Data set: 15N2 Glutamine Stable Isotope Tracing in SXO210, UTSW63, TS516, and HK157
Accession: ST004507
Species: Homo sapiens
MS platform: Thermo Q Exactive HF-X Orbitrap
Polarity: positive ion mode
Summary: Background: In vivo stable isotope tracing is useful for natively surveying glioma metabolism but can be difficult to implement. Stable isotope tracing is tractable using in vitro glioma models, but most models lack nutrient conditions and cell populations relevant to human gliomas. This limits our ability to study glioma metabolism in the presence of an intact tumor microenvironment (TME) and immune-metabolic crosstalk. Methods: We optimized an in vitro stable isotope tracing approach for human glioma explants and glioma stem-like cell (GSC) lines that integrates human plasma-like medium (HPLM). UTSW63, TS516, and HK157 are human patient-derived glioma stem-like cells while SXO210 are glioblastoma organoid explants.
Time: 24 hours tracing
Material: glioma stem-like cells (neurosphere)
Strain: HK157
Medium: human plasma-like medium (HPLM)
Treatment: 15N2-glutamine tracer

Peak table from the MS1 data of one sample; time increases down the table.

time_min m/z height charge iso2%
7.78 610.974 1.5e5 - -
7.78 259.891 1.5e5 - -
7.78 334.951 1.3e5 - -
7.78 97.028 1.3e5 - -
7.78 350.926 1.2e5 - -
7.78 537.909 9.6e4 - -
7.78 319.847 7.5e4 - -
7.80 101.071 3.3e5 - -
7.80 435.987 3.2e5 - -
7.80 172.073 3.0e5 - -
7.80 365.104 3.0e5 - -
7.80 171.076 2.9e5 - -
7.80 269.127 2.9e5 - -
7.80 457.969 2.4e5 - -
7.80 84.058 2.3e5 - -
7.80 642.920 2.2e5 - -
7.80 227.944 2.2e5 - -
7.80 187.071 2.0e5 - -
7.80 381.078 2.0e5 - -
7.80 295.000 1.9e5 - -
7.80 85.056 1.9e5 - -
7.80 129.066 1.5e5 - -
7.80 84.030 1.4e5 - -
7.80 187.957 1.4e5 - -
7.80 301.876 1.3e5 - -
7.80 322.999 1.3e5 - -
7.80 149.999 1.2e5 - -
7.80 290.109 1.2e5 - -
7.80 300.861 1.1e5 - -
7.80 118.108 8.5e4 - -
7.80 257.136 8.3e4 - -
7.80 77.568 6.7e4 - -
7.82 206.124 3.4e5 - -
7.82 317.052 8.4e4 - -
7.84 356.003 2.0e5 - -
7.84 199.180 1.1e5 - -
7.84 136.021 9.8e4 - -
7.86 376.061 2.2e5 - -
7.86 151.047 2.2e5 - -
7.86 147.044 1.9e5 - -
7.86 130.023 1.9e5 - -
7.86 564.047 1.8e5 - -
7.86 531.128 1.7e5 - -
7.86 702.069 1.4e5 - -
7.86 602.003 1.1e5 - -
7.86 205.129 8.5e4 - -
7.88 224.845 3.2e5 - -
7.88 686.096 3.1e5 1 -
7.88 362.081 2.9e5 - -
7.88 153.041 2.8e5 - -
7.88 361.084 2.8e5 - -
7.88 152.031 2.6e5 - -
7.88 152.044 2.5e5 - -
7.88 224.981 2.2e5 - -
7.88 223.984 2.1e5 - -
7.88 103.052 2.1e5 - -
7.88 363.078 2.0e5 - -
7.88 149.065 1.9e5 - -
7.88 153.028 1.9e5 - -
7.88 151.074 1.8e5 - -
7.88 222.987 1.7e5 - -
7.88 360.087 1.7e5 - -
7.88 530.131 1.6e5 - -
7.88 524.054 1.4e5 - -
7.88 586.029 1.3e5 - -
7.88 379.052 1.2e5 - -
7.88 542.067 1.1e5 - -
7.88 393.031 1.1e5 - -
7.88 150.077 1.1e5 - -
7.88 227.047 9.4e4 - -
7.88 131.056 8.8e4 - -
7.88 226.050 8.5e4 - -
7.88 81.045 8.5e4 - -
7.88 100.075 6.7e4 - -
7.88 125.071 5.3e4 - -
7.88 80.310 4.7e4 - -
7.90 377.058 3.3e5 - -
7.90 80.049 3.1e5 - -
7.90 378.055 3.1e5 - -
7.90 149.037 2.5e5 - -
7.90 131.020 2.3e5 - -
7.90 148.041 2.2e5 - -
7.90 136.061 1.7e5 - -
7.90 130.047 1.6e5 - -
7.90 546.105 1.4e5 1 -
7.90 361.182 1.2e5 - -
7.90 140.001 1.1e5 - -
7.90 371.013 7.8e4 - -
7.90 724.051 7.5e4 - -
7.92 119.089 7.9e4 - -
7.95 98.919 8.9e4 - -
7.95 87.044 8.1e4 - -
7.95 85.028 6.2e4 - -
7.95 104.992 6.1e4 - -
7.95 304.898 5.8e4 - -
7.95 518.899 4.8e4 - -
7.95 172.975 4.0e4 - -
7.97 250.956 6.4e4 - -
7.97 187.126 3.8e4 - -
7.97 419.314 3.2e4 - -
